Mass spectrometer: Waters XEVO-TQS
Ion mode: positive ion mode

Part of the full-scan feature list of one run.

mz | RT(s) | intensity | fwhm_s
239.797 | 442 | 5.3e6 | 24
530.298 | 442 | 4.1e6 | 12
68.874 | 442 | 3.9e6 | 13
151.681 | 442 | 3.7e6 | 7
67.849 | 442 | 3.7e6 | 6
70.731 | 442 | 3.5e6 | 5
280.010 | 442 | 3.4e6 | 4
175.055 | 443 | 5.0e6 | 5
179.026 | 443 | 4.5e6 | 14
181.587 | 443 | 4.1e6 | 9
243.063 | 443 | 4.0e6 | 18
71.244 | 443 | 3.3e6 | 15
530.426 | 444 | 4.7e6 | 14
529.978 | 444 | 4.2e6 | 9
71.116 | 444 | 3.5e6 | 6
55.745 | 444 | 3.4e6 | 4
530.234 | 445 | 4.4e6 | 17
174.991 | 445 | 4.2e6 | 20
132.917 | 445 | 4.1e6 | 19
280.267 | 445 | 3.4e6 | 10
239.989 | 446 | 6.0e6 | 28
240.309 | 446 | 5.9e6 | 24
279.946 | 446 | 4.6e6 | 11
276.681 | 446 | 4.5e6 | 15
293.521 | 446 | 3.6e6 | 10
489.898 | 447 | 5.5e6 | 13
778.896 | 447 | 4.5e6 | 13
292.753 | 447 | 4.0e6 | 12
268.548 | 447 | 3.4e6 | 6
180.883 | 448 | 8.9e6 | 27
512.691 | 448 | 4.2e6 | 11
473.059 | 448 | 3.9e6 | 17
240.245 | 449 | 5.8e6 | 37
530.106 | 449 | 4.7e6 | 12
137.080 | 449 | 4.5e6 | 8
150.977 | 449 | 4.3e6 | 12
512.819 | 449 | 3.8e6 | 10
147.134 | 450 | 4.4e6 | 9
704.888 | 450 | 4.1e6 | 8
280.138 | 450 | 3.7e6 | 9
95.324 | 450 | 3.6e6 | 8
55.873 | 451 | 5.4e6 | 95
146.750 | 451 | 3.9e6 | 8
82.644 | 452 | 4.5e6 | 12
178.834 | 452 | 4.3e6 | 6
89.112 | 452 | 3.5e6 | 7
83.348 | 453 | 4.2e6 | 38
277.641 | 453 | 3.8e6 | 14
191.065 | 453 | 3.8e6 | 5
165.258 | 453 | 3.5e6 | 4
240.373 | 454 | 5.2e6 | 31
175.055 | 454 | 4.9e6 | 14
317.213 | 454 | 4.4e6 | 14
112.040 | 454 | 3.6e6 | 5
530.490 | 454 | 3.5e6 | 22
279.626 | 455 | 5.4e6 | 39
474.340 | 455 | 4.9e6 | 4
339.560 | 455 | 4.7e6 | 28
530.170 | 455 | 4.4e6 | 34
631.711 | 455 | 4.2e6 | 4
279.754 | 455 | 4.0e6 | 11
473.251 | 456 | 3.9e6 | 11
215.015 | 456 | 3.9e6 | 31
112.232 | 456 | 3.6e6 | 6
109.286 | 456 | 3.4e6 | 13
123.247 | 456 | 3.4e6 | 6
148.607 | 457 | 5.8e6 | 15
56.001 | 457 | 5.3e6 | 122
215.079 | 457 | 4.9e6 | 11
119.340 | 457 | 4.4e6 | 14
218.985 | 457 | 4.0e6 | 10
111.527 | 457 | 3.9e6 | 5
112.104 | 457 | 3.9e6 | 9
511.859 | 457 | 3.6e6 | 11
91.097 | 457 | 3.6e6 | 10
58.499 | 458 | 7.8e6 | 73
152.642 | 458 | 4.2e6 | 12
490.090 | 458 | 3.6e6 | 8
149.312 | 459 | 5.4e6 | 13
195.164 | 459 | 5.1e6 | 8
122.863 | 459 | 3.6e6 | 7
705.528 | 459 | 3.5e6 | 8
293.393 | 460 | 5.5e6 | 20
293.457 | 460 | 4.6e6 | 8
206.306 | 460 | 3.5e6 | 9
152.706 | 461 | 5.3e6 | 32
146.814 | 461 | 3.4e6 | 17
279.690 | 462 | 5.1e6 | 7
80.786 | 462 | 3.9e6 | 8
55.809 | 462 | 3.7e6 | 17
215.399 | 462 | 3.7e6 | 15
631.775 | 462 | 3.5e6 | 4
280.075 | 463 | 6.2e6 | 67
295.122 | 463 | 5.0e6 | 9
108.837 | 463 | 4.9e6 | 13
338.792 | 463 | 4.4e6 | 16
219.113 | 463 | 4.3e6 | 10
530.298 | 463 | 4.3e6 | 5
147.006 | 463 | 3.8e6 | 7
473.315 | 463 | 3.5e6 | 6
99.743 | 463 | 3.3e6 | 10
150.913 | 464 | 4.6e6 | 12
530.426 | 464 | 4.1e6 | 18
530.554 | 464 | 4.1e6 | 9
108.901 | 465 | 5.4e6 | 39
99.167 | 465 | 5.3e6 | 17
179.154 | 465 | 5.1e6 | 25
279.882 | 465 | 4.5e6 | 7
144.957 | 465 | 4.2e6 | 10
295.250 | 465 | 3.9e6 | 10
294.930 | 465 | 3.8e6 | 5
206.050 | 465 | 3.3e6 | 9
474.148 | 466 | 4.8e6 | 18
177.169 | 466 | 4.7e6 | 6
146.750 | 466 | 3.9e6 | 11
474.020 | 467 | 5.1e6 | 10
218.921 | 467 | 5.0e6 | 10
55.937 | 467 | 4.9e6 | 73
530.042 | 467 | 4.6e6 | 14
529.914 | 467 | 4.3e6 | 23
530.106 | 467 | 4.2e6 | 12
80.978 | 467 | 3.8e6 | 13
175.120 | 467 | 3.8e6 | 14
180.819 | 467 | 3.7e6 | 5
95.132 | 468 | 6.2e6 | 37
280.138 | 468 | 5.3e6 | 11
512.819 | 468 | 5.3e6 | 10
119.340 | 468 | 4.4e6 | 5
96.157 | 468 | 3.9e6 | 6
68.810 | 468 | 3.8e6 | 10
81.171 | 468 | 3.7e6 | 12
70.731 | 469 | 4.9e6 | 13
293.521 | 469 | 3.8e6 | 9
145.021 | 470 | 4.5e6 | 11
108.773 | 470 | 4.3e6 | 14
111.527 | 470 | 3.7e6 | 8
179.026 | 471 | 4.5e6 | 14
317.085 | 471 | 4.1e6 | 12
178.834 | 471 | 4.0e6 | 13
180.883 | 471 | 3.5e6 | 6
703.927 | 472 | 4.9e6 | 12
144.765 | 472 | 3.7e6 | 8
138.617 | 473 | 6.4e6 | 21
71.244 | 473 | 5.1e6 | 16
121.005 | 473 | 4.7e6 | 17
512.755 | 473 | 4.7e6 | 21
90.841 | 473 | 4.3e6 | 6
586.255 | 473 | 4.0e6 | 9
474.084 | 473 | 3.8e6 | 20
267.524 | 474 | 5.1e6 | 18
166.794 | 474 | 4.5e6 | 13
177.297 | 474 | 4.5e6 | 12
179.410 | 474 | 4.2e6 | 9
474.404 | 474 | 4.1e6 | 15
269.253 | 475 | 5.3e6 | 21
338.792 | 475 | 4.3e6 | 4
317.021 | 476 | 5.2e6 | 9
151.297 | 476 | 4.8e6 | 7
215.079 | 476 | 4.8e6 | 11
530.490 | 476 | 4.4e6 | 9
576.331 | 477 | 6.0e6 | 19
118.700 | 477 | 5.9e6 | 26
81.107 | 477 | 5.8e6 | 17
279.626 | 477 | 5.2e6 | 7
214.759 | 477 | 5.1e6 | 36
89.112 | 477 | 4.5e6 | 7
56.129 | 477 | 4.4e6 | 10
294.994 | 477 | 4.4e6 | 19
181.011 | 478 | 5.5e6 | 7
152.642 | 478 | 4.9e6 | 18
317.213 | 478 | 4.8e6 | 9
214.823 | 478 | 3.9e6 | 10
100.384 | 478 | 3.7e6 | 9
150.785 | 479 | 5.8e6 | 12
90.969 | 479 | 4.3e6 | 7
317.405 | 479 | 4.2e6 | 6
269.061 | 480 | 5.5e6 | 24
133.365 | 480 | 5.4e6 | 12
80.786 | 480 | 4.9e6 | 14
81.235 | 480 | 4.4e6 | 7
166.730 | 480 | 4.1e6 | 5
150.721 | 480 | 3.9e6 | 12
586.319 | 481 | 5.8e6 | 13
512.691 | 482 | 6.6e6 | 30
631.903 | 482 | 4.9e6 | 11
91.033 | 483 | 4.6e6 | 10
280.203 | 483 | 4.4e6 | 11
215.335 | 484 | 5.0e6 | 28
542.206 | 484 | 5.0e6 | 9
285.133 | 484 | 4.7e6 | 8
316.957 | 484 | 4.4e6 | 10
616.409 | 484 | 4.1e6 | 8
109.286 | 485 | 5.4e6 | 27
576.139 | 485 | 5.0e6 | 10
576.395 | 485 | 4.8e6 | 22
181.459 | 485 | 4.6e6 | 11
56.065 | 485 | 4.4e6 | 10
279.626 | 486 | 7.0e6 | 7
295.122 | 486 | 5.8e6 | 8
108.837 | 486 | 4.8e6 | 20
